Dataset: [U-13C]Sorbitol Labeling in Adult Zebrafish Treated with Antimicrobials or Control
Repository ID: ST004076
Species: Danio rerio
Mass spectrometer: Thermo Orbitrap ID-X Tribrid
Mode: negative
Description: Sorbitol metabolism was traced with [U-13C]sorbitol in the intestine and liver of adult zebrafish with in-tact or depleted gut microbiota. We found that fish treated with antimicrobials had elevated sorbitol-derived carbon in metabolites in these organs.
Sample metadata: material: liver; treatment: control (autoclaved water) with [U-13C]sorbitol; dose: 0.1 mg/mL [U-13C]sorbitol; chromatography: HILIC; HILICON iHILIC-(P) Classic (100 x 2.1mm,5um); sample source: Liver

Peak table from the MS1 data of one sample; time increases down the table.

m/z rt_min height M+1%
68.996 1.70 1.8e4 -
101.024 1.70 1.3e4 -
112.999 1.70 9.3e3 -
83.025 1.71 1.9e4 -
89.024 1.73 1.1e5 -
185.009 1.74 5.3e3 -
126.031 1.74 3.3e3 -
116.072 1.75 1.1e4 -
127.015 1.75 8.1e3 -
114.936 1.76 4.2e3 -
175.061 1.77 3.3e4 -
88.040 1.77 5.9e3 -
146.966 1.78 3.5e4 -
130.087 1.78 2.2e4 -
114.936 1.80 4.4e3 -
127.001 1.81 5.8e3 -
73.030 1.82 3.6e4 -
88.041 1.82 3.2e3 -
180.033 1.84 5.6e3 -
301.217 1.87 7.5e3 -
241.146 1.88 5.0e3 -
185.154 1.88 3.7e3 -
554.346 1.89 7.3e4 -
578.346 1.89 7.8e3 27
626.346 1.89 4.0e3 40
127.002 1.89 3.9e3 -
134.894 1.90 4.7e3 -
119.032 1.90 3.5e3 -
557.321 1.90 2.9e3 -
356.171 1.91 1.8e4 19
258.000 1.91 9.1e3 -
83.025 1.91 5.3e3 -
117.020 1.91 2.8e3 -
581.365 1.91 2.8e3 -
146.966 1.92 3.3e4 -
99.006 1.92 4.4e3 -
111.020 1.92 3.3e3 -
114.936 1.92 3.2e3 -
329.248 1.92 3.2e3 -
143.991 1.93 1.3e4 -
75.009 1.93 5.3e3 -
174.956 1.93 4.8e3 -
108.996 1.93 2.8e3 -
113.061 1.94 6.5e3 -
172.958 1.95 3.1e4 -
166.054 1.95 7.0e3 -
85.999 1.95 4.2e3 -
78.959 1.96 5.9e4 -
76.970 1.96 2.8e4 -
232.979 1.96 7.4e3 -
154.998 1.96 4.4e3 -
108.996 1.96 3.9e3 -
176.983 1.96 3.8e3 -
309.173 1.96 3.4e3 -
102.056 1.96 3.1e3 -
116.972 1.96 2.8e3 -
174.956 1.97 6.5e3 -
135.030 1.97 4.9e3 -
232.980 1.97 4.6e3 -
79.957 1.97 3.1e3 -
96.970 1.98 1.0e5 -
864.576 1.98 2.1e4 48
99.008 1.98 3.9e3 -
270.102 1.98 5.3e4 -
156.991 1.98 2.5e4 -
613.303 1.98 1.5e4 37
818.592 1.98 6.5e3 -
531.269 1.98 6.1e3 -
113.061 1.98 5.0e3 -
158.054 1.98 4.3e3 -
599.320 1.98 3.7e3 -
114.019 1.98 3.5e3 -
156.001 1.99 2.8e4 -
100.934 1.99 9.3e3 -
223.020 1.99 8.4e3 -
816.576 1.99 5.1e3 52
243.054 1.99 5.0e3 -
132.923 1.99 4.4e3 -
95.980 1.99 4.2e3 -
84.009 1.99 3.1e3 -
202.026 1.99 2.9e3 -
531.323 2.00 1.5e4 -
232.924 2.00 4.3e3 -
531.344 2.00 3.5e3 -
272.097 2.00 3.0e3 -
231.123 2.00 2.9e3 -
135.971 2.00 2.8e3 -
180.033 2.01 2.6e4 -
121.031 2.01 1.3e4 -
169.098 2.01 1.0e4 -
169.017 2.01 6.9e3 -
227.203 2.01 5.1e3 -
123.980 2.01 4.5e3 -
105.019 2.01 4.3e3 -
838.560 2.01 4.1e3 -
101.025 2.01 3.6e3 -
114.936 2.01 3.0e3 -
516.280 2.01 2.8e3 -
619.289 2.01 2.8e3 -
68.996 2.02 7.9e3 -
112.052 2.02 5.6e3 -
174.957 2.02 4.4e3 -
142.051 2.02 4.3e3 -
218.006 2.02 4.3e3 -
605.406 2.02 4.1e3 -
516.291 2.02 3.3e3 -
819.595 2.02 3.1e3 -
152.046 2.02 3.0e3 -
525.282 2.02 3.0e3 -
241.219 2.02 2.9e3 -
116.072 2.02 2.9e3 -
531.282 2.03 1.1e4 33
221.154 2.03 4.3e3 -
116.035 2.04 5.3e3 -
532.280 2.04 4.4e3 -
72.993 2.04 3.7e3 -
482.254 2.04 3.4e3 87
256.064 2.04 3.2e3 -
102.056 2.04 6.8e3 -
157.006 2.04 6.1e3 -
816.554 2.04 4.7e3 -
135.945 2.04 4.3e3 -
514.285 2.05 8.2e4 24
241.144 2.05 9.4e3 -
532.323 2.05 5.8e3 -
80.975 2.05 4.6e3 -
116.036 2.05 3.3e3 -
548.298 2.05 3.2e3 -
165.019 2.05 2.8e3 -
141.020 2.06 2.0e4 -
236.105 2.06 4.7e3 -
747.517 2.06 3.9e3 -
105.970 2.06 3.2e3 -
238.075 2.06 3.1e3 -
160.077 2.06 2.9e3 -
151.043 2.07 4.8e4 -
180.033 2.07 2.6e4 9
532.327 2.07 6.2e3 -
389.164 2.07 5.0e3 -
267.091 2.07 3.8e3 -
818.569 2.07 3.7e3 -
890.591 2.07 3.4e3 -
264.093 2.07 3.3e3 -
213.185 2.07 3.1e3 -
790.539 2.08 4.0e4 -
180.030 2.08 1.9e4 12
792.548 2.08 6.2e3 -
99.045 2.08 5.3e3 -
185.119 2.08 3.2e3 -
123.902 2.08 2.9e3 -
211.061 2.09 9.6e3 -
326.189 2.09 5.5e3 -
75.009 2.09 3.8e3 -
121.031 2.10 1.2e4 -
173.994 2.10 3.7e3 -
242.966 2.10 3.4e3 -
748.528 2.10 2.9e3 -
186.113 2.11 4.9e3 -
777.527 2.11 3.8e3 -
113.024 2.11 3.5e3 -
201.114 2.11 3.3e3 -
746.513 2.12 8.3e3 -
169.099 2.12 4.4e3 -
211.062 2.12 3.7e3 -
283.265 2.13 1.0e5 -
171.103 2.13 7.0e4 6
389.291 2.13 2.2e4 -
791.542 2.13 1.8e4 -
764.522 2.13 1.8e4 47
788.523 2.13 1.7e4 59
786.508 2.13 1.6e4 50
128.035 2.13 1.0e4 -
379.252 2.13 7.5e3 -
241.217 2.13 6.4e3 -
146.046 2.13 4.3e3 -
506.325 2.13 3.0e3 -
819.573 2.13 2.9e3 -
172.097 2.13 2.9e3 -
167.071 2.14 6.9e3 -
113.000 2.14 4.7e3 -
88.004 2.14 3.5e3 -
337.236 2.14 3.4e3 -
351.221 2.15 9.7e3 -
116.931 2.15 5.7e3 -
253.217 2.15 4.7e3 -
307.166 2.15 4.1e3 -
151.043 2.16 6.0e4 -
418.326 2.16 6.9e3 -
298.156 2.16 4.7e3 -
271.105 2.16 4.5e3 -
736.492 2.16 1.6e4 52
776.524 2.16 6.7e3 -
141.013 2.16 4.7e3 -
309.173 2.16 3.4e3 -
240.971 2.16 3.2e3 -
109.041 2.16 3.0e3 -
244.965 2.16 2.9e3 -
396.348 2.17 9.6e3 -
131.072 2.17 3.5e3 -
236.097 2.17 3.3e3 -
171.067 2.18 4.1e3 -
118.927 2.18 3.8e3 -
227.203 2.19 4.7e3 -
173.083 2.19 3.8e3 -
208.072 2.19 3.3e3 -
221.156 2.19 2.8e3 -
151.043 2.20 7.0e4 -
417.322 2.20 2.5e4 -
764.522 2.20 1.3e4 -
716.524 2.20 4.4e3 48
229.059 2.20 2.9e3 -
742.539 2.20 2.9e3 -
115.041 2.21 6.0e3 -
114.935 2.21 4.2e3 -
172.991 2.22 7.5e4 -
120.038 2.22 2.6e4 -
155.006 2.22 7.8e3 -
75.009 2.22 3.9e3 -
205.037 2.22 3.0e3 -
156.005 2.23 6.9e3 -
83.025 2.23 5.2e3 -
714.508 2.23 4.0e3 -
80.917 2.23 3.5e3 -
80.975 2.23 2.9e3 -
199.172 2.24 4.0e3 -
179.046 2.24 2.7e4 -
871.691 2.24 7.7e3 65
441.224 2.24 7.6e3 -
155.006 2.24 7.6e3 -
118.918 2.24 4.1e3 -
141.021 2.25 8.3e3 -
227.130 2.25 4.7e3 -
843.660 2.25 4.7e3 -
141.022 2.25 3.4e3 -
761.582 2.27 4.5e4 52
248.096 2.27 1.4e4 -
749.996 2.27 1.2e4 -
761.996 2.27 7.3e3 -
799.597 2.27 7.3e3 -
760.988 2.27 6.5e3 -
772.989 2.27 4.8e3 54
277.122 2.27 4.5e3 -
747.980 2.27 4.1e3 -
759.478 2.27 3.0e3 70
548.378 2.27 2.9e3 -
248.080 2.28 1.1e4 -
147.030 2.28 9.9e3 -
311.169 2.29 9.4e4 -
834.529 2.29 9.4e4 54
242.176 2.29 8.7e4 -
325.184 2.29 6.8e4 -
238.108 2.29 4.3e4 -
297.153 2.29 3.7e4 -
881.518 2.29 3.5e4 -
513.289 2.29 2.9e4 -
346.133 2.29 2.7e4 -
131.035 2.29 2.5e4 -
154.087 2.29 6.1e4 -
143.035 2.29 5.8e4 -
248.973 2.29 5.3e4 -
245.049 2.29 5.0e4 -
185.009 2.29 5.0e4 -
538.320 2.29 4.9e4 -
364.180 2.29 4.3e4 -
229.058 2.29 4.1e4 -
381.192 2.29 2.7e4 -
100.933 2.29 2.7e4 -
234.080 2.29 2.4e4 -
228.160 2.29 2.3e4 -
501.289 2.29 2.3e4 -
105.970 2.29 2.2e4 -
88.004 2.29 2.2e4 -
75.009 2.29 1.7e4 -
78.959 2.30 7.1e4 -
157.051 2.30 3.4e4 -
87.009 2.30 3.2e4 -
117.929 2.30 3.1e4 -
339.200 2.30 3.0e4 -
222.080 2.30 2.7e4 -
214.145 2.30 2.6e4 -
265.148 2.30 2.5e4 -
203.092 2.30 2.5e4 -
130.087 2.30 2.4e4 -
127.040 2.30 2.2e4 -
130.944 2.30 2.1e4 -
125.899 2.31 1.0e5 -
159.103 2.31 9.4e4 -
130.931 2.31 8.7e4 -
185.082 2.31 8.7e4 -
173.118 2.31 8.3e4 -
256.065 2.31 7.0e4 -
527.268 2.31 6.8e4 -
101.061 2.31 6.6e4 -
199.007 2.31 6.5e4 -
135.971 2.31 6.1e4 -
121.041 2.31 6.0e4 -
212.834 2.31 5.5e4 -
236.004 2.31 4.9e4 -
806.498 2.31 4.8e4 -
175.097 2.31 4.8e4 -
133.076 2.31 4.4e4 -
362.164 2.31 4.0e4 -
79.957 2.31 3.9e4 -
212.002 2.31 3.6e4 -
231.033 2.31 3.6e4 -
189.077 2.31 3.2e4 -
133.077 2.31 3.2e4 -
205.867 2.31 3.0e4 -
285.126 2.31 2.8e4 -
146.025 2.31 2.7e4 -
857.517 2.31 2.6e4 -
216.830 2.31 2.4e4 -
388.178 2.31 2.2e4 -
127.015 2.31 2.1e4 -
252.054 2.31 1.1e5 -
545.279 2.31 1.0e5 -
524.278 2.31 9.6e4 -
132.825 2.31 9.3e4 -
261.044 2.31 9.0e4 -
264.091 2.31 8.2e4 -
132.827 2.31 7.9e4 -
258.044 2.31 7.5e4 -
478.294 2.31 7.4e4 22
96.970 2.31 6.6e4 -
127.897 2.31 6.4e4 -
290.106 2.31 6.1e4 -
220.065 2.31 5.5e4 -
208.065 2.31 5.4e4 -
189.113 2.31 5.0e4 -
227.092 2.31 4.8e4 -
214.833 2.31 4.3e4 -
171.066 2.31 4.2e4 -
132.868 2.31 4.0e4 -
545.315 2.31 3.9e4 -
159.066 2.31 3.9e4 -
132.929 2.31 3.8e4 -
515.268 2.31 3.6e4 -
105.955 2.31 3.6e4 -
268.030 2.31 3.5e4 -
243.009 2.31 3.3e4 -
250.075 2.31 3.1e4 -
199.097 2.31 2.9e4 -
613.303 2.31 2.3e4 -
169.087 2.31 2.3e4 -
409.236 2.31 2.0e4 -
111.009 2.31 2.0e4 -
202.079 2.31 1.9e4 -
208.985 2.31 1.8e4 -
580.362 2.32 7.1e4 -
173.082 2.32 6.2e4 -
296.082 2.32 6.0e4 -
578.347 2.32 5.1e4 -
177.040 2.32 4.6e4 -
582.377 2.32 3.9e4 -
173.009 2.32 3.0e4 -
241.012 2.32 2.6e4 -
466.294 2.32 2.6e4 -
497.167 2.32 2.3e4 -
389.291 2.32 1.6e4 -
215.092 2.32 1.4e4 -
134.047 2.33 8.5e4 -
119.037 2.33 5.1e4 -
135.045 2.33 2.6e4 -
368.280 2.33 2.2e4 -
119.038 2.33 2.0e4 -
359.078 2.33 1.7e4 -
332.059 2.33 1.1e4 -
134.866 2.33 1.1e4 -
203.128 2.33 6.9e3 -
144.075 2.33 5.8e3 -
614.305 2.33 5.1e3 -
191.107 2.33 4.3e3 -
113.989 2.33 3.6e3 -
576.330 2.33 3.4e3 -
287.002 2.33 3.4e3 -
319.028 2.33 3.3e3 -
99.008 2.34 6.6e3 -
284.267 2.34 6.2e3 -
179.046 2.34 4.9e3 -
295.191 2.34 4.6e3 -
217.004 2.35 9.0e3 -
151.043 2.35 7.2e3 -
137.035 2.35 5.3e3 -
233.154 2.35 4.2e3 -
124.051 2.36 6.0e3 -
200.129 2.37 7.1e3 -
177.042 2.37 4.1e3 -
87.020 2.37 3.6e3 -
157.052 2.37 3.1e3 -
115.040 2.38 4.2e4 -
114.019 2.38 3.6e3 -
192.087 2.38 3.2e3 -
158.939 2.39 2.9e3 -
145.051 2.40 3.9e4 -
83.025 2.42 4.4e3 -
99.009 2.42 3.7e3 -
141.020 2.44 1.4e4 -
85.031 2.44 4.0e3 -
119.037 2.45 2.3e4 -
141.019 2.45 1.1e4 7
